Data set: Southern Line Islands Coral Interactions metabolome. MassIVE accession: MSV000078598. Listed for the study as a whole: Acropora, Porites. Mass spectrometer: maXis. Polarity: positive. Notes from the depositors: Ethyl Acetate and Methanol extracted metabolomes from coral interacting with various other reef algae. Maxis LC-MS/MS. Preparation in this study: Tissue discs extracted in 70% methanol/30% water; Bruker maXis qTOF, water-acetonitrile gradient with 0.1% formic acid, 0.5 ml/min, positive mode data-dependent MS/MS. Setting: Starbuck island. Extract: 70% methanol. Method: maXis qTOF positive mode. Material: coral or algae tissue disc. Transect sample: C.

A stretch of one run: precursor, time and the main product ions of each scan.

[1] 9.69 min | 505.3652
strong (>30%): 281.089 393.224 503.294 503.373 503.408
medium (5-30%): 109.102 133.081 137.137 139.048 151.152 185.040 231.106 235.132 249.224 265.107 281.114 319.155 336.221 365.232 395.243 395.350 502.512

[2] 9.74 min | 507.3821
strong (>30%): 393.219 505.339
medium (5-30%): 123.117 158.961 165.161 207.098 249.148 278.142 281.099 301.213 335.221 338.333 372.192 392.462 394.225 395.342 437.245 445.344 447.261 466.534 504.828 505.277

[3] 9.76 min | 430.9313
strong (>30%): 158.963 226.951
medium (5-30%): 90.975 127.113 136.120 165.090 182.966 207.098 215.158 246.116 294.932 362.207 371.186 371.309 391.290 407.339 411.354 428.190 429.238 429.268 429.296 429.346

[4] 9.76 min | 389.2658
strong (>30%): 101.885 123.075 123.117 158.961 227.093 259.133 263.121 264.003 267.032 269.212 273.149 275.156 276.117 285.812 287.145 293.133 332.200 368.851 374.222 380.388 387.217 387.246

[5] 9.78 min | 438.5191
strong (>30%): 101.091 123.038 123.113 133.102 137.130 139.111 151.111 163.146 166.065 184.885 214.248 232.900 235.202 239.181 242.277 250.154 333.235 369.184 371.154 436.043 436.218 436.343

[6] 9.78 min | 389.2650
strong (>30%): 97.063 107.084 149.021 159.074 175.105 195.107 206.094 214.067 245.115 261.142 261.171 263.121 275.133 277.104 277.147 277.197 278.142 289.959 299.230 335.199 361.215 387.237

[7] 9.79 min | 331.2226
strong (>30%): 107.047 113.058 119.081 132.985 137.113 147.067 151.093 161.126 163.823 177.015 191.055 193.091 204.947 235.132 240.284 263.134 273.169 283.153 304.194 311.170 328.294
medium (5-30%): 275.826

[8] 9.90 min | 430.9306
strong (>30%): 158.966 226.948 429.326
medium (5-30%): 90.977 159.966 161.020 199.161 205.081 207.066 237.105 260.034 263.192 303.136 304.196 319.222 343.109 360.270 369.317 415.331 428.499 429.253 429.295

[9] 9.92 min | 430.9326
strong (>30%): 158.964 429.263
medium (5-30%): 108.092 119.150 121.026 123.075 123.956 150.143 212.129 226.956 247.235 250.885 295.786 321.142 323.278 365.312 373.235 373.310 389.306 413.263 429.254 429.280

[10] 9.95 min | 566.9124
strong (>30%): 158.963 226.952 563.369 564.382
medium (5-30%): 161.055 162.128 163.151 177.110 223.124 241.275 256.263 258.282 270.330 361.124 397.088 443.296 531.343 543.028 546.475 564.431 564.617 565.371

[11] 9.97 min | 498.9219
strong (>30%): 110.067 158.965 219.164 226.953 362.071 430.922 495.570 496.330 496.826 497.369 497.420
medium (5-30%): 101.033 121.103 194.163 195.093 237.111 255.122 257.144 277.250 283.167 334.231 431.182

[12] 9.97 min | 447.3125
strong (>30%): 223.092 359.221 365.918 383.290 445.245 445.292 445.360
medium (5-30%): 93.070 109.096 149.026 179.068 207.055 209.082 281.038 305.182 321.128 361.167 361.196 361.284 379.946 389.232 389.303

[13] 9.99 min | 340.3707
strong (>30%): 100.075 102.091 111.081 116.107 121.098 125.097 127.111 135.121 139.116 144.137 153.161 163.151 186.184 200.195 212.228 228.228 242.247 254.181 259.152 311.721 329.030 331.972

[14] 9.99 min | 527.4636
strong (>30%): 116.103 145.104 177.160 219.173 236.085 241.257 261.149 282.280 343.261 350.333 431.757 459.415 460.303 470.306 485.548 492.555 524.345 524.608 525.291 525.353 525.414 525.851

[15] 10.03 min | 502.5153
strong (>30%): 123.084 143.091 151.040 164.926 184.886 215.041 221.137 226.955 235.136 242.279 245.125 249.105 263.125 317.210 343.110 377.199 415.361 441.330 443.360 443.415 499.335 499.400

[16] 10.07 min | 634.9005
strong (>30%): 226.951
medium (5-30%): 139.074 153.092 158.965 169.041 193.086 221.108 233.140 277.185 289.150 305.133 334.057 363.296 367.191 503.417 504.367 571.324 609.737 631.472 631.536 632.520 633.346

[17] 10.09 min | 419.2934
strong (>30%): 127.040 137.102 177.158 179.068 179.100 193.083 196.098 231.094 247.089 251.121 253.110 285.127 319.152 338.224 358.212 359.249 361.268 401.304 417.186 417.250 417.298 417.418

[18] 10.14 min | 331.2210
strong (>30%): 95.051 116.019 123.080 145.114 179.183 185.087 188.009 188.143 215.127 259.144 302.155 317.176

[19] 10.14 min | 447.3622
strong (>30%): 137.051 158.963 178.983 195.071 207.062 225.074 241.039 275.170 303.200 305.203 311.196 335.135 337.164 359.298 377.221 385.296 387.294 391.211 399.238 445.269 445.328 445.369

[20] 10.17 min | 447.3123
strong (>30%): 235.137 243.080 335.151 445.238 445.287 445.334 445.370
medium (5-30%): 149.129 151.116 158.965 173.013 209.123 251.114 263.200 317.186 332.242 372.249 374.316 382.162 405.219 405.358 429.367

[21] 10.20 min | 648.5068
strong (>30%): 175.103 190.120 223.098 226.119 226.952 245.117 286.142 304.153 322.164 350.154 378.231 406.220 462.286 463.287 490.355 518.365 574.402 645.523 645.530 646.426 646.466 646.528

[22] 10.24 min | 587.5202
strong (>30%): 585.488
medium (5-30%): 99.054 156.993 252.133 289.255 316.991 353.197 361.194 395.335 431.276 450.260 461.346 500.488 520.380 531.189 541.525 554.017 567.923 583.034 584.389 584.477 585.397

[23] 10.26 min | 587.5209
strong (>30%): 181.087 499.478 585.327 585.419 585.481
medium (5-30%): 111.013 243.107 283.174 335.215 357.229 410.375 452.302 497.472 529.475 550.612 556.845 569.497 584.390 584.499 584.804 585.402 585.557

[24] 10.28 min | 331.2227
strong (>30%): 99.084 128.963 176.992 215.167 257.158 259.166 274.168 329.205

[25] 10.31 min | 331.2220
strong (>30%): 67.985 96.086 128.949 137.095 157.095 163.162 178.988 187.128 191.102 193.097 199.139 213.111 240.277 253.126 261.027 265.150 273.179 298.178 299.172 329.195 329.659
medium (5-30%): 329.262

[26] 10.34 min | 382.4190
strong (>30%): 158.154
medium (5-30%): 77.074 95.084 98.098 108.057 109.106 116.081 121.061 130.962 140.138 142.938 155.182 159.157 160.163 172.124 172.169 179.127 199.176 293.206 315.151 318.133 340.362

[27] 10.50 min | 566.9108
strong (>30%): 158.963 226.950
medium (5-30%): 121.105 140.030 180.056 180.094 227.186 242.175 263.243 265.207 312.367 342.217 488.502 511.554 520.573 526.472 563.872 564.381 564.874 565.296 565.338 565.373

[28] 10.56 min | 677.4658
strong (>30%): 119.085 226.948 258.941 313.157 362.925 367.236 375.332 422.243 432.911 459.427 541.893 560.395 661.888 673.619 674.400 674.455 674.535 675.453 675.488 675.547
medium (5-30%): 277.190 307.142

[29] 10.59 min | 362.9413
strong (>30%): 158.961 226.951 361.230 361.272
medium (5-30%): 121.063 123.927 155.194 159.971 166.093 193.082 220.114 223.014 257.070 273.192 293.164 295.188 301.127 305.212 305.870 325.135 360.255 361.163

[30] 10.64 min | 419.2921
strong (>30%): 107.051 123.042 125.059 158.960 207.137 219.022 249.113 277.136 277.176 280.166 289.128 291.226 293.131 301.212 320.190 359.250 361.199 394.209 399.224 417.237 417.244 417.296

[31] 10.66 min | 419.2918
strong (>30%): 121.100 158.961 163.115 179.160 189.011 206.119 213.104 221.154 238.104 271.112 331.190 333.230 335.180 337.158 355.225 359.252 363.139 372.241 399.264 402.285 417.237 417.283

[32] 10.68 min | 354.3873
strong (>30%): 112.110 121.063 123.113 137.135 284.292 298.306
medium (5-30%): 116.109 125.055 126.128 139.008 139.040 163.085 171.112 186.116 231.115 270.276 285.294 289.099 328.013 336.355 337.375 343.198

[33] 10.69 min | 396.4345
strong (>30%): 77.894 97.099 151.152 159.157 165.163 172.172 191.025 221.119 251.131
medium (5-30%): 125.131 144.134 173.168 191.066 199.094 201.093 206.160 251.084 254.095 267.081 378.202 394.216 394.265

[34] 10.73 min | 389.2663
strong (>30%): 124.122 135.003 151.034 162.069 178.988 179.112 214.267 219.853 253.958 255.120 260.129 261.148 261.183 277.136 277.179 305.166 331.177 331.211 335.202 344.758 387.206 387.245

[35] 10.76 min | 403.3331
strong (>30%): 121.100 401.294
medium (5-30%): 97.065 109.068 123.088 143.077 149.050 153.098 230.095 249.156 261.141 290.144 293.138 305.131 315.226 327.200 339.185 345.164 345.198 345.279 347.201 359.246

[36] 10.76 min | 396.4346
strong (>30%): 172.166 394.229
medium (5-30%): 100.078 110.102 123.035 125.054 127.108 139.044 144.135 149.132 158.960 169.050 173.172 177.104 179.104 211.196 263.084 291.189 308.142 309.160 319.299 394.355

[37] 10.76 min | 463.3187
strong (>30%): 98.990 138.124 173.025 193.083 207.089 220.110 242.280 267.116 357.177 373.308 389.244 389.874 401.301 403.250 405.303 454.274 460.266 460.309 461.245 461.287 461.320 461.356

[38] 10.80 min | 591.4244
strong (>30%): 265.183 589.440 589.556
medium (5-30%): 123.042 221.113 224.124 247.162 277.188 283.186 329.998 418.324 477.333 480.059 489.344 517.176 529.318 529.422 557.328 588.440 588.477 589.357 589.505

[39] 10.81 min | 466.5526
strong (>30%): 113.054 119.910 179.105 242.281 243.286 330.143 331.283 399.205 463.303 464.307
medium (5-30%): 125.100 129.984 137.099 165.092 188.240 235.135 246.154 292.156 293.167 367.223 377.239 383.391

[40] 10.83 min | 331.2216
strong (>30%): 178.086 193.096 209.238 218.031 233.089 247.157 305.971 312.101 329.202
medium (5-30%): 93.857 151.860 177.105 312.207

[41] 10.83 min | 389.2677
strong (>30%): 123.084 124.084 124.115 125.100 147.043 185.151 193.091 203.105 212.991 215.123 217.121 230.136 259.117 271.156 281.218 293.150 303.210 303.241 317.190 341.185 348.212 387.231

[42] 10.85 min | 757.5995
strong (>30%): 165.084 248.159 249.179 250.183 320.142 405.321 494.564 495.580 501.459 506.414 525.432 533.318 543.385 586.478 631.561 645.427 657.568 754.672 755.469 755.578 755.646 755.686

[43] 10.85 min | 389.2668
strong (>30%): 123.075 149.024 166.085 172.108 201.048 203.102 259.136 261.171 271.149 278.085 283.763 289.136 313.202 331.190 333.231 334.274 341.187 357.755 368.087 386.331 387.229 387.275

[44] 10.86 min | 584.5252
strong (>30%): 56.924 123.084 130.161 137.057 145.099 187.073 216.227 217.111 278.148 282.314 286.293 287.331 321.156 357.239 415.384 417.350 474.316 526.839 538.497 539.491 566.499 567.480

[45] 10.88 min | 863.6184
strong (>30%): 494.563 495.572 861.573
medium (5-30%): 182.229 186.127 275.090 277.183 286.839 353.128 356.671 361.283 390.312 391.304 429.336 430.921 432.269 434.266 575.421 729.806 801.539 803.554 861.654

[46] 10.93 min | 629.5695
strong (>30%): 123.044 165.048 191.096 216.920 226.949 265.065 307.019 334.220 413.237 441.232 446.293 459.423 495.270 495.354 501.460 541.536 542.530 563.369 609.548 626.911 627.374 627.526

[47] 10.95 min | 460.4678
strong (>30%): 101.861 119.081 136.057 165.089 204.133 246.116 252.262 256.251 266.280 268.260 306.310 324.316 337.159 377.181 377.275 389.254 395.203 403.320 404.144 445.285 458.229 458.477

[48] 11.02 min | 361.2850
strong (>30%): 90.979 107.082 117.067 123.084 158.963 178.102 223.101 226.948 250.013 301.175 359.174 359.207 361.285
medium (5-30%): 178.982 191.063 228.984 239.086 251.128 301.213 344.807 346.206 359.142

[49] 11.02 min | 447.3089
strong (>30%): 251.119 361.195 389.176 445.274 445.346
medium (5-30%): 123.075 139.076 163.070 179.073 193.084 233.119 235.092 245.047 277.173 295.151 305.192 342.745 345.196 353.229 357.232 377.235 427.279

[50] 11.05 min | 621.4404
strong (>30%): 121.105 151.147 168.116 182.120 195.104 225.072 226.949 265.172 334.337 348.105 379.749 389.189 422.298 430.901 487.313 520.571 618.509 618.530 618.595 619.264 619.375 619.461

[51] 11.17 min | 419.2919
strong (>30%): 127.039 153.057 165.089 171.060 193.089 207.100 219.093 236.128 252.122 277.190 291.231 305.132 315.186 319.183 330.200 361.226 367.148 375.243 416.313 417.251 417.291 417.431

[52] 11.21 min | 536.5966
strong (>30%): 151.145 254.284 264.272 282.318 293.158 323.178 410.164 497.263 520.492 534.351
medium (5-30%): 158.971 205.825 216.922 217.162 284.292 310.177 321.096 347.291 373.229 433.246 447.341 534.283

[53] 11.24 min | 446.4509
strong (>30%): 47.024 90.977 108.090 135.121 158.963 178.983 203.141 291.190 294.221 303.206 310.170 317.220 319.165 348.383 357.190 371.247 375.285 376.242 389.240 399.239 401.319 431.235

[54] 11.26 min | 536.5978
strong (>30%): 181.089 218.917 231.142 252.269 254.285 256.286 264.267 273.129 284.298 291.143 293.147 307.161 366.403 447.347 469.223 491.234 494.528 495.245 506.311 519.577 520.531 534.595

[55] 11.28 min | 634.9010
strong (>30%): 226.951
medium (5-30%): 135.114 151.153 158.964 187.937 199.071 227.955 229.046 275.136 318.188 351.238 362.924 437.290 501.446 569.383 571.255 583.595 632.273 632.468 633.314 633.368 633.383

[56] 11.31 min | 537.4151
strong (>30%): 107.086 128.953 157.097 161.131 179.075 200.955 223.127 226.953 235.180 239.125 252.272 264.274 282.320 282.349 284.291 307.180 324.227 445.284 482.542 495.263 535.330 535.597

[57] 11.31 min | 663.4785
strong (>30%): 123.080 126.029 174.950 175.097 219.058 226.954 239.057 276.166 292.189 337.149 362.926 410.433 495.251 533.258 551.327 552.327 591.496 607.387 660.548 661.445 661.483 661.591

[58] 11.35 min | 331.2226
strong (>30%): 123.080 135.114 145.056 158.968 173.115 180.097 189.000 197.077 219.037 240.275 241.276 261.104 273.165 291.136 307.069 312.168 329.196
medium (5-30%): 212.234

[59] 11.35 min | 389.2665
strong (>30%): 103.954 136.092 147.117 180.832 183.063 207.138 215.128 223.853 237.157 251.128 276.832 277.144 287.148 295.188 321.124 329.239 331.218 336.180 346.243 359.258 387.188 387.242

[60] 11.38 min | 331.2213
strong (>30%): 123.077 125.095 134.079 173.052 175.029 197.074 205.117 212.228 219.173 229.095 242.157 250.170 257.144 271.146 275.152 276.150 289.129 307.826 311.099 313.167 329.198
medium (5-30%): 261.139

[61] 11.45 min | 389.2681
strong (>30%): 123.040 143.045 150.090 178.989 188.988 209.085 209.108 237.084 237.111 249.114 275.100 278.146 299.155 306.153 317.199 320.156 323.161 331.187 335.189 374.274 387.234 387.283

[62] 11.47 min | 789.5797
strong (>30%): 130.158 173.099 226.949 302.141 348.147 362.927 430.916 494.571 508.576 785.646 786.638 787.619
medium (5-30%): 197.150 205.124 211.058 278.152 495.579 540.264 703.535 756.490 785.604 787.574

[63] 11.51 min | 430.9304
strong (>30%): 158.962 429.316
medium (5-30%): 50.954 90.983 121.103 123.040 123.115 137.065 155.098 171.162 181.082 212.162 226.952 236.141 253.044 256.095 269.148 275.123 277.183 316.073 361.260 429.269
